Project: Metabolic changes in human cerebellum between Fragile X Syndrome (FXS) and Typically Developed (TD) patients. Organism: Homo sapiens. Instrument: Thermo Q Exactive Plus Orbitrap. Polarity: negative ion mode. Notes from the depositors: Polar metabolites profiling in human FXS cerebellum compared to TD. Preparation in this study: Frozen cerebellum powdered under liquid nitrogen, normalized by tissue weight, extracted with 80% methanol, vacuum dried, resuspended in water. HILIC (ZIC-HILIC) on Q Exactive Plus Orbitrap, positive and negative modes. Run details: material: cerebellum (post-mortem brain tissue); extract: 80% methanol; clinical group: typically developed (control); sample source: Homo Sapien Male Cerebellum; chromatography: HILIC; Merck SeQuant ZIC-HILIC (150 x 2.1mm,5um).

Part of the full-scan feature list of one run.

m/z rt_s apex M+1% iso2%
157.051 125 1.9e5 - -
171.067 125 1.9e5 - -
122.035 125 1.8e5 - -
82.040 125 1.7e5 - -
150.066 125 1.7e5 - -
159.067 125 1.7e5 - -
130.040 125 1.6e5 - -
124.050 125 1.6e5 - -
186.078 125 1.5e5 - -
105.045 125 1.5e5 - -
133.051 125 1.5e5 - -
147.067 125 1.4e5 - -
99.019 125 1.4e5 - -
111.055 125 1.3e5 - -
121.051 125 1.3e5 - -
175.062 125 1.3e5 - -
118.040 125 1.2e5 - -
107.024 125 1.2e5 - -
162.066 125 1.2e5 - -
138.066 125 1.1e5 - -
110.035 125 1.1e5 - -
172.062 125 1.0e5 - -
198.078 125 9.9e4 - -
189.077 125 9.8e4 - -
177.077 125 9.7e4 - -
95.024 125 9.6e4 - -
108.019 125 9.5e4 - -
187.062 125 8.8e4 - -
146.071 125 8.4e4 - -
125.035 125 8.4e4 - -
149.046 125 7.5e4 - -
134.071 125 6.8e4 - -
97.039 125 6.5e4 - -
202.073 125 6.3e4 - -
161.046 125 6.1e4 - -
173.046 125 6.1e4 - -
152.046 125 5.8e4 - -
210.078 125 5.6e4 - -
166.061 125 5.5e4 - -
200.093 125 5.1e4 - -
165.077 125 4.6e4 - -
96.055 125 4.2e4 - -
212.094 125 4.2e4 - -
243.100 125 3.9e4 - -
228.089 125 3.7e4 - -
230.104 125 3.6e4 - -
115.050 125 3.5e4 - -
151.050 125 3.4e4 - -
137.923 125 2.8e4 - -
239.105 125 2.7e4 - -
243.196 125 2.4e4 - -
218.969 125 2.4e4 - -
170.081 125 2.4e4 - -
253.145 127 1.1e5 15 -
568.269 127 1.1e5 34 7
211.134 127 3.2e4 - -
94.029 127 2.4e4 - -
133.065 127 2.4e4 - -
483.319 127 2.3e4 28 -
236.078 127 1.8e5 7 -
524.300 127 7.9e4 29 -
188.111 128 5.7e4 - -
597.305 128 3.0e4 - -
522.284 129 1.2e5 26 10
619.290 129 9.5e4 31 11
149.096 130 8.5e4 - -
213.149 130 3.0e4 - -
209.154 130 3.0e4 - -
464.315 130 2.5e4 33 -
478.294 130 2.5e4 33 -
149.009 130 2.3e4 - -
329.190 130 2.3e4 22 -
480.310 130 7.2e4 33 -
220.101 131 8.1e4 - -
166.040 131 4.8e4 - -
584.358 131 3.0e4 - -
498.290 133 4.4e4 - -
213.089 133 3.3e4 - -
202.090 133 3.1e4 - -
184.062 133 2.8e4 - -
151.050 133 2.6e4 - -
203.093 133 2.5e4 - -
582.342 133 2.5e4 - -
190.073 133 2.4e4 - -
571.290 133 7.9e4 27 -
452.279 134 3.6e4 27 -
158.892 134 2.4e4 - -
556.326 134 1.6e5 - -
84.008 136 2.0e5 - -
245.895 136 4.7e4 - -
97.028 136 3.0e4 - -
311.140 136 2.5e4 - -
409.236 136 3.1e4 33 11
187.006 137 2.1e5 - -
131.035 137 6.6e4 - -
144.056 137 3.7e4 - -
224.061 137 2.5e4 - -
557.330 137 4.4e4 - -
244.897 139 3.7e4 - -
166.914 139 3.1e4 - -
225.007 140 3.9e4 - -
102.055 141 2.9e4 - -
121.028 143 1.9e5 - -
277.156 143 1.2e5 15 -
131.035 143 5.5e4 - -
183.102 143 2.3e4 - -
448.307 143 8.8e4 32 -
75.007 144 1.6e5 - -
159.102 144 5.0e4 - -
185.027 146 4.8e4 - -
721.401 146 2.4e4 - -
91.029 147 1.6e5 - -
243.171 147 1.2e5 13 -
110.035 147 6.4e4 - -
149.046 147 5.7e4 - -
172.062 147 5.4e4 - -
786.450 147 4.9e4 85 -
164.115 147 4.6e4 - -
96.055 147 3.0e4 - -
93.008 147 2.9e4 - -
161.082 147 2.7e4 - -
150.030 147 2.7e4 - -
146.035 147 2.3e4 - -
514.285 148 1.0e5 31 -
112.984 149 1.7e5 - -
748.930 149 2.9e4 87 -
720.898 149 2.4e4 - -
228.160 149 4.6e4 - -
771.932 150 1.5e5 77 -
182.045 150 1.5e5 - -
263.140 150 7.2e4 16 -
131.035 150 5.7e4 - -
143.034 150 2.7e4 - -
156.066 150 2.4e4 - -
122.032 150 2.3e4 - -
285.126 152 1.8e5 19 -
385.052 152 6.7e4 25 -
785.948 152 5.0e4 - -
850.469 152 4.7e4 - -
261.128 152 3.5e4 - -
145.086 152 3.3e4 - -
132.899 152 2.7e4 - -
155.070 152 2.6e4 - -
336.018 152 5.3e4 13 -
425.110 152 3.3e4 27 -
836.454 153 1.7e5 70 -
172.991 153 1.6e5 - -
206.082 153 9.5e4 - -
916.473 153 9.3e4 78 -
938.484 153 7.5e4 102 -
218.082 153 7.1e4 - -
903.465 153 7.0e4 97 -
880.461 153 6.3e4 58 -
196.010 153 5.9e4 - -
101.942 153 5.7e4 - -
101.998 153 5.2e4 - -
952.501 153 4.1e4 146 -
265.104 153 3.5e4 - -
330.204 153 3.3e4 - -
173.117 153 3.3e4 - -
299.089 153 3.1e4 - -
327.135 153 2.2e4 - -
586.638 153 3.8e4 124 -
302.034 153 3.8e4 - -
101.944 155 1.9e5 - -
102.000 155 1.8e5 - -
180.033 155 1.1e5 - -
940.501 155 1.1e5 114 -
134.006 155 1.0e5 - -
103.502 155 7.7e4 - -
103.557 155 7.5e4 - -
722.354 155 6.0e4 165 -
731.697 155 6.0e4 114 -
945.511 155 5.5e4 87 -
227.140 155 5.4e4 - -
930.488 155 4.6e4 85 -
924.487 155 4.4e4 108 -
247.112 155 3.3e4 - -
611.317 155 2.7e4 88 -
411.094 155 2.5e4 34 -
293.151 155 3.2e4 - -
708.350 156 1.5e5 - -
184.097 156 6.4e4 - -
928.470 156 3.6e4 72 -
216.853 158 1.2e5 - -
717.693 158 1.0e5 101 -
139.006 158 3.0e4 - -
121.028 159 1.8e5 - -
709.353 159 5.2e4 - -
217.853 159 2.4e4 - -
113.023 159 2.3e4 - -
131.070 160 5.0e4 - -
169.086 160 3.0e4 - -
122.024 160 2.9e4 - -
709.689 160 2.6e4 - -
220.064 162 1.7e5 19 -
708.684 162 1.4e5 69 -
101.060 162 1.4e5 - -
160.043 162 2.9e4 - -
168.102 162 2.3e4 - -
92.024 163 2.2e5 - -
148.051 163 2.1e5 - -
123.055 163 1.9e5 - -
136.051 163 1.8e5 - -
82.040 163 1.7e5 - -
163.062 163 1.6e5 - -
131.035 163 1.5e5 - -
157.051 163 1.4e5 - -
186.078 163 1.4e5 - -
159.067 163 1.3e5 - -
99.019 163 1.3e5 - -
114.018 163 1.2e5 - -
124.050 163 1.2e5 - -
111.055 163 1.2e5 - -
122.035 163 1.2e5 - -
121.051 163 1.2e5 - -
86.023 163 1.2e5 - -
130.040 163 1.2e5 - -
110.035 163 1.1e5 - -
133.051 163 1.1e5 - -
138.066 163 1.1e5 - -
147.067 163 1.1e5 - -
162.066 163 9.7e4 - -
125.035 163 9.5e4 - -
108.019 163 9.5e4 - -
177.077 163 8.7e4 - -
95.024 163 8.3e4 - -
149.046 163 8.1e4 - -
198.078 163 7.4e4 - -
97.039 163 6.5e4 - -
172.062 163 6.5e4 - -
173.046 163 6.0e4 - -
146.071 163 5.9e4 - -
189.077 163 5.9e4 - -
100.039 163 5.8e4 - -
161.082 163 5.6e4 - -
134.071 163 5.3e4 - -
96.055 163 4.7e4 - -
152.045 163 4.6e4 - -
184.062 163 4.5e4 - -
144.056 163 4.5e4 - -
213.089 163 4.4e4 - -
164.046 163 4.4e4 - -
113.034 163 4.3e4 - -
115.050 163 4.2e4 - -
161.045 163 4.0e4 - -
116.024 163 3.9e4 - -
718.696 163 3.6e4 - -
112.039 163 3.5e4 - -
164.082 163 3.4e4 - -
139.050 163 3.4e4 - -
210.078 163 3.2e4 - -
127.050 163 3.1e4 - -
203.093 163 3.0e4 - -
319.990 163 2.9e4 - -
119.024 163 2.4e4 - -
172.142 165 3.2e4 - -
102.055 166 2.8e4 - -
74.989 166 2.5e4 - -
183.138 166 2.4e4 - -
173.117 166 2.3e4 - -
146.965 168 2.2e5 - -
230.104 171 3.0e4 - -
133.065 171 2.4e4 - -
225.089 171 4.8e4 - -
171.067 172 1.7e5 - -
131.035 172 1.6e5 - -
148.051 172 1.5e5 - -
157.051 172 1.4e5 - -
134.035 172 1.4e5 - -
120.056 172 1.3e5 - -
121.051 172 1.2e5 - -
163.062 172 1.2e5 - -
186.078 172 1.1e5 - -
118.040 172 1.1e5 - -
150.066 172 1.1e5 - -
105.045 172 1.1e5 - -
159.067 172 1.0e5 - -
136.051 172 1.0e5 - -
175.062 172 9.1e4 - -
133.051 172 9.1e4 - -
198.078 172 8.7e4 - -
107.024 172 8.2e4 - -
147.067 172 7.9e4 - -
122.035 172 7.5e4 - -
189.078 172 6.8e4 - -
172.062 172 6.6e4 - -
146.071 172 6.4e4 - -
210.078 172 6.0e4 - -
187.062 172 5.8e4 - -
144.056 172 5.7e4 - -
173.046 172 5.4e4 - -
146.035 172 5.0e4 - -
202.073 172 4.6e4 - -
201.077 172 4.3e4 - -
135.055 172 4.1e4 - -
116.024 172 4.1e4 - -
160.051 172 4.0e4 - -
158.046 172 3.9e4 - -
133.040 172 3.8e4 - -
190.073 172 3.6e4 - -
165.077 172 3.5e4 - -
96.055 172 3.2e4 - -
191.093 172 3.1e4 - -
216.089 172 3.1e4 - -
164.046 172 3.0e4 - -
151.039 172 2.6e4 - -
243.100 172 2.3e4 - -
162.078 172 2.3e4 - -
82.028 174 1.4e5 - -
92.024 174 1.2e5 - -
124.050 174 7.0e4 - -
138.066 174 6.7e4 - -
111.055 174 6.6e4 - -
125.034 174 6.1e4 - -
93.008 174 4.7e4 - -
134.071 174 4.1e4 - -
161.082 174 3.4e4 - -
108.055 174 3.2e4 - -
166.061 174 3.2e4 - -
136.996 174 2.9e4 - -
204.124 174 2.9e4 - -
152.046 174 2.7e4 - -
110.043 174 2.5e4 - -
200.173 174 2.5e4 - -
250.037 174 2.4e4 - -
139.050 175 2.5e4 - -
99.007 175 2.5e4 - -
148.043 177 3.5e4 - -
243.899 178 4.5e4 - -
138.030 178 3.0e4 - -
152.071 178 2.4e4 - -
111.044 178 2.2e4 - -
191.057 180 1.5e5 - -
155.070 180 2.3e4 - -
192.049 181 8.6e4 - -
180.015 181 4.2e4 - -
132.048 181 3.8e4 - -
107.049 181 2.9e4 - -
143.034 182 2.3e4 - -
188.092 184 1.7e5 - -
235.109 184 2.3e4 - -
148.051 185 1.7e5 - -
157.051 185 1.6e5 - -
131.035 185 1.6e5 - -
134.035 185 1.4e5 - -
120.056 185 1.3e5 - -
105.045 185 1.3e5 - -
118.040 185 1.2e5 - -
186.078 185 1.1e5 - -
133.051 185 1.1e5 - -
147.067 185 9.7e4 - -
162.066 185 9.2e4 - -
122.035 185 8.8e4 - -
177.077 185 8.1e4 - -
189.077 185 7.8e4 - -
172.062 185 7.2e4 - -
175.062 185 7.1e4 - -
144.056 185 6.8e4 - -
107.024 185 6.1e4 - -
202.073 185 6.0e4 - -
149.046 185 5.6e4 - -
173.046 185 5.3e4 - -
225.089 185 5.2e4 - -
133.040 185 5.1e4 - -
213.089 185 5.0e4 - -
146.071 185 4.8e4 - -
210.078 185 4.3e4 - -
228.089 185 4.2e4 - -
160.051 185 4.2e4 - -
216.089 185 3.9e4 - -
93.008 185 3.8e4 - -
158.046 185 3.6e4 - -
96.055 185 3.5e4 - -
214.073 185 3.4e4 - -
161.082 185 3.4e4 - -
188.057 185 3.3e4 - -
239.105 185 3.3e4 - -
152.046 185 3.2e4 - -
166.061 185 2.9e4 - -
135.067 185 2.9e4 - -
169.086 185 2.8e4 - -
116.024 185 2.8e4 - -
165.077 185 2.7e4 - -
252.100 185 2.6e4 - -
119.060 185 2.5e4 - -
255.100 185 2.4e4 - -
138.030 185 2.3e4 - -
226.073 185 2.3e4 - -
289.980 186 8.4e4 - -
150.066 187 1.2e5 - -
124.050 187 9.0e4 - -
198.078 187 7.2e4 - -
187.062 187 5.5e4 - -
110.035 187 5.1e4 - -
200.093 187 3.9e4 - -
164.046 187 3.5e4 - -
146.035 187 3.5e4 - -
108.055 187 3.3e4 - -
150.030 187 2.9e4 - -
